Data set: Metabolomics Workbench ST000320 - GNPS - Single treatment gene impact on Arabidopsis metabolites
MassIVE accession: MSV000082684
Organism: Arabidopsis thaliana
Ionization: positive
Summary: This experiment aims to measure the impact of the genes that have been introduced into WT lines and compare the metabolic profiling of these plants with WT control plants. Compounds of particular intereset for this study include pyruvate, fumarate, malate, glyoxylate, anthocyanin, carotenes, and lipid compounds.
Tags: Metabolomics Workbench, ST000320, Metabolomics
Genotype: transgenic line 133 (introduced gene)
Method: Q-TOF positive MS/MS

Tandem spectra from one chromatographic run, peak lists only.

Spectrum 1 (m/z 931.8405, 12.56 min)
632.5702: 1.00 / 603.5414: 0.99 / 604.5389: 0.86 / 631.5604: 0.52 / 89.0559: 0.39 / 317.2507: 0.32 / 605.5388: 0.31 / 633.5656: 0.28 / 634.5831: 0.19 / 602.5280: 0.17 / 577.5242: 0.17 / 340.2882: 0.15 / 576.4943: 0.14 / 249.2664: 0.14 / 825.3934: 0.14 / 630.5432: 0.12 / 71.0468: 0.12 / 367.3270: 0.11 / 629.5660: 0.10 / 164.1577: 0.10 / 635.5903: 0.09 / 530.5364: 0.08

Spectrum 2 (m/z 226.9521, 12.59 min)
90.9757: 1.00 / 106.0655: 0.30 / 160.1731: 0.16 / 64.9662: 0.12 / 201.9325: 0.12 / 191.1412: 0.11

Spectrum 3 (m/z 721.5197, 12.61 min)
59.0611: 1.00 / 73.0298: 0.67 / 397.2650: 0.49 / 347.2913: 0.25 / 289.8169: 0.24 / 514.7667: 0.19 / 676.5509: 0.17 / 222.1685: 0.13 / 351.3392: 0.13 / 514.8303: 0.13 / 142.0665: 0.12 / 640.1153: 0.11 / 95.0835: 0.11 / 445.0861: 0.11 / 414.7565: 0.11 / 178.2026: 0.11 / 634.5179: 0.11 / 630.1383: 0.10 / 73.0551: 0.10 / 300.8123: 0.10 / 344.7596: 0.10 / 142.9878: 0.10

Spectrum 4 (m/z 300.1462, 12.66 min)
106.0685: 1.00 / 93.0592: 0.21 / 133.0821: 0.17 / 89.0536: 0.09 / 166.1679: 0.09 / 282.1095: 0.09 / 128.1562: 0.08 / 208.0501: 0.07 / 83.8922: 0.06 / 206.9778: 0.06 / 100.9767: 0.06 / 196.1221: 0.05 / 197.7997: 0.05 / 199.1956: 0.05 / 150.1786: 0.05 / 292.7065: 0.05

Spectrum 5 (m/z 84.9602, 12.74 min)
69.7296: 1.00 / 40.9667: 0.19 / 43.0436: 0.15 / 69.8048: 0.09 / 44.0012: 0.08 / 80.4403: 0.07

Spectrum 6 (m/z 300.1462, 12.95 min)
300.1479: 1.00 / 84.9570: 0.67 / 283.1196: 0.19 / 80.0468: 0.18 / 44.0598: 0.16 / 211.0372: 0.15 / 84.9903: 0.13 / 79.9566: 0.11 / 143.9790: 0.10 / 156.9655: 0.09 / 286.9786: 0.09 / 80.0725: 0.08 / 144.8649: 0.08 / 118.9915: 0.08 / 249.2760: 0.08 / 187.2323: 0.07 / 253.7213: 0.07 / 212.8342: 0.07 / 42.0684: 0.07 / 244.9341: 0.07 / 232.9286: 0.07

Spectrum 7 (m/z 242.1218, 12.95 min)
106.0628: 1.00 / 117.9453: 0.21 / 168.0528: 0.20 / 199.7752: 0.13 / 93.0511: 0.12 / 227.7776: 0.08 / 140.1004: 0.06 / 160.0706: 0.06 / 201.0766: 0.06 / 105.9132: 0.06 / 106.1143: 0.06 / 133.9917: 0.05 / 160.1006: 0.05 / 217.7474: 0.04

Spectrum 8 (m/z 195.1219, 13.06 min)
116.9658: 1.00 / 45.0336: 0.41 / 116.9936: 0.32 / 81.0465: 0.29 / 136.0423: 0.16 / 80.9874: 0.09

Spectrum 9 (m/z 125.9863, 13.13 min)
54.0313: 1.00 / 84.9603: 0.33 / 40.9718: 0.32 / 50.0589: 0.25 / 84.9893: 0.13 / 68.0099: 0.12

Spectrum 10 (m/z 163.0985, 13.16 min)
82.0518: 1.00 / 123.0736: 0.27 / 95.0631: 0.27 / 100.9425: 0.21 / 43.9093: 0.20

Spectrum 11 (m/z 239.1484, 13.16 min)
45.0349: 1.00 / 45.0544: 0.30 / 209.7861: 0.08 / 233.9205: 0.07 / 110.0654: 0.07 / 58.9939: 0.07

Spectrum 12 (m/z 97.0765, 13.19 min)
42.0344: 1.00 / 56.0505: 0.56 / 63.8963: 0.08 / 87.8989: 0.08

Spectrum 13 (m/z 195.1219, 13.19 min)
116.9663: 1.00 / 45.0374: 0.39 / 136.0494: 0.39 / 153.1417: 0.27 / 160.1141: 0.25 / 117.0200: 0.17 / 114.9485: 0.15 / 42.0381: 0.12 / 60.0710: 0.12 / 143.1460: 0.10 / 99.0124: 0.08

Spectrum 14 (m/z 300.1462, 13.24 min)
89.0539: 1.00 / 69.0013: 0.69 / 106.0663: 0.61 / 129.8489: 0.57 / 174.0258: 0.49 / 64.9905: 0.40 / 282.1435: 0.31 / 54.0127: 0.28 / 69.1002: 0.27 / 177.8810: 0.26 / 215.0352: 0.26 / 152.1203: 0.23

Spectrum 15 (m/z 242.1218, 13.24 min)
106.0605: 1.00 / 97.9726: 0.15 / 174.1160: 0.13 / 106.0942: 0.08 / 106.1320: 0.05 / 174.8678: 0.05 / 50.0199: 0.04

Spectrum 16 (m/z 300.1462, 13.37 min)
300.1427: 1.00 / 106.0640: 0.41 / 76.0685: 0.26 / 89.0561: 0.23 / 165.0380: 0.11 / 247.1764: 0.11 / 89.1238: 0.09 / 165.0812: 0.08 / 62.9540: 0.08 / 247.2403: 0.08 / 89.1001: 0.08 / 287.0431: 0.07 / 232.9031: 0.07 / 288.3324: 0.07 / 281.8442: 0.07 / 298.0693: 0.07 / 282.2992: 0.07 / 147.0340: 0.06 / 255.8282: 0.06 / 288.3032: 0.06 / 80.9925: 0.06 / 154.9245: 0.06

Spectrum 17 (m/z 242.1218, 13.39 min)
106.0662: 1.00 / 214.0957: 0.37 / 198.0926: 0.35 / 106.0950: 0.27 / 205.8694: 0.19 / 106.9762: 0.19 / 173.0193: 0.14 / 174.8137: 0.13 / 216.9256: 0.11 / 231.9837: 0.11

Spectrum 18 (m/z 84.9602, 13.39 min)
61.5491: 1.00 / 57.1891: 0.96 / 80.8535: 0.45 / 59.3785: 0.33 / 80.8788: 0.25

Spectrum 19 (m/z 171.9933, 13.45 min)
62.9311: 1.00 / 72.0424: 0.49 / 67.0578: 0.39 / 70.0631: 0.32 / 62.9495: 0.30 / 130.9633: 0.23 / 87.0463: 0.13 / 63.0086: 0.12 / 94.1135: 0.09 / 48.9333: 0.08 / 159.0049: 0.08

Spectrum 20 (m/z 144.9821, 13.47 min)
62.9315: 1.00 / 103.9491: 0.11 / 106.9443: 0.09 / 63.0767: 0.04

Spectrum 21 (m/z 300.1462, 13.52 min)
45.0324: 1.00 / 106.0625: 0.72 / 254.1089: 0.25 / 112.9624: 0.24 / 288.2061: 0.19 / 106.0949: 0.18 / 225.2619: 0.18 / 206.0796: 0.17 / 174.0574: 0.15 / 122.0560: 0.15 / 93.0797: 0.15 / 254.1700: 0.15 / 213.1024: 0.15 / 245.9770: 0.15 / 166.1787: 0.14 / 184.9677: 0.14 / 263.8763: 0.14 / 206.1665: 0.13 / 94.8560: 0.12 / 45.0664: 0.12 / 93.0583: 0.12

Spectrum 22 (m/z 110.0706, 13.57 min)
102.5118: 1.00 / 42.0322: 0.89 / 54.0209: 0.64 / 48.4877: 0.56 / 79.3315: 0.46 / 85.9244: 0.46 / 66.8779: 0.46 / 56.6377: 0.45 / 66.7893: 0.42 / 68.5464: 0.41

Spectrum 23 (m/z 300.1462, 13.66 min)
106.0608: 1.00 / 300.1447: 0.56 / 90.9669: 0.48 / 53.0502: 0.16 / 211.8045: 0.15 / 167.1538: 0.15 / 285.9868: 0.11 / 207.9633: 0.10 / 288.1766: 0.09 / 228.1243: 0.09 / 239.9129: 0.09 / 115.8976: 0.08 / 154.1462: 0.08

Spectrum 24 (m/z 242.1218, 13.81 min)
106.0656: 1.00 / 168.0508: 0.50 / 55.9371: 0.20 / 108.8693: 0.13 / 187.1317: 0.12 / 136.8263: 0.09 / 155.0677: 0.08 / 97.9525: 0.08 / 165.1848: 0.08 / 54.9712: 0.07

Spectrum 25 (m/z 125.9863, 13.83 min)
40.9699: 1.00 / 40.9968: 0.19 / 43.0272: 0.14 / 90.0948: 0.13 / 46.0391: 0.10

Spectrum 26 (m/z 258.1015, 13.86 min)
106.0619: 1.00 / 93.0526: 0.50 / 41.0385: 0.43 / 254.0041: 0.26 / 123.0585: 0.19 / 41.0544: 0.17 / 237.1733: 0.16 / 93.1046: 0.11 / 89.0673: 0.10

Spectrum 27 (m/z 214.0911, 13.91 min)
106.0619: 1.00 / 186.0515: 0.43 / 174.9019: 0.27 / 150.0298: 0.26 / 93.0467: 0.21 / 62.9312: 0.16 / 178.0729: 0.16 / 188.9812: 0.12 / 133.0738: 0.11 / 43.9327: 0.11 / 62.9503: 0.10 / 57.9310: 0.10 / 135.0915: 0.10 / 166.0862: 0.10

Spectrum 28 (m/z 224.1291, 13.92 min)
93.0698: 1.00 / 69.0705: 0.54 / 165.0484: 0.18 / 93.1120: 0.16 / 71.9257: 0.16 / 106.0767: 0.10 / 165.0686: 0.09 / 90.9148: 0.08 / 42.0544: 0.07

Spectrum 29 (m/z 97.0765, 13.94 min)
56.0520: 1.00 / 47.0508: 0.10 / 80.4410: 0.10 / 62.4402: 0.10 / 48.5639: 0.08 / 91.8040: 0.08

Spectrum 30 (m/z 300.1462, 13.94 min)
106.0637: 1.00 / 282.1305: 0.37 / 218.1883: 0.21 / 85.8880: 0.18 / 106.0886: 0.17 / 47.9932: 0.14 / 89.9696: 0.14 / 182.9108: 0.13 / 55.0134: 0.13 / 249.1953: 0.12 / 61.9598: 0.12

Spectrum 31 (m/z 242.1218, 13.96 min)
93.0571: 1.00 / 106.0622: 0.90 / 120.0760: 0.28 / 180.0690: 0.11 / 68.8890: 0.11 / 126.0352: 0.09 / 106.1021: 0.07 / 102.9255: 0.07

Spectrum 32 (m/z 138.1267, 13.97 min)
91.0519: 1.00 / 122.0905: 0.79 / 82.0612: 0.70 / 134.1382: 0.36 / 50.9672: 0.31
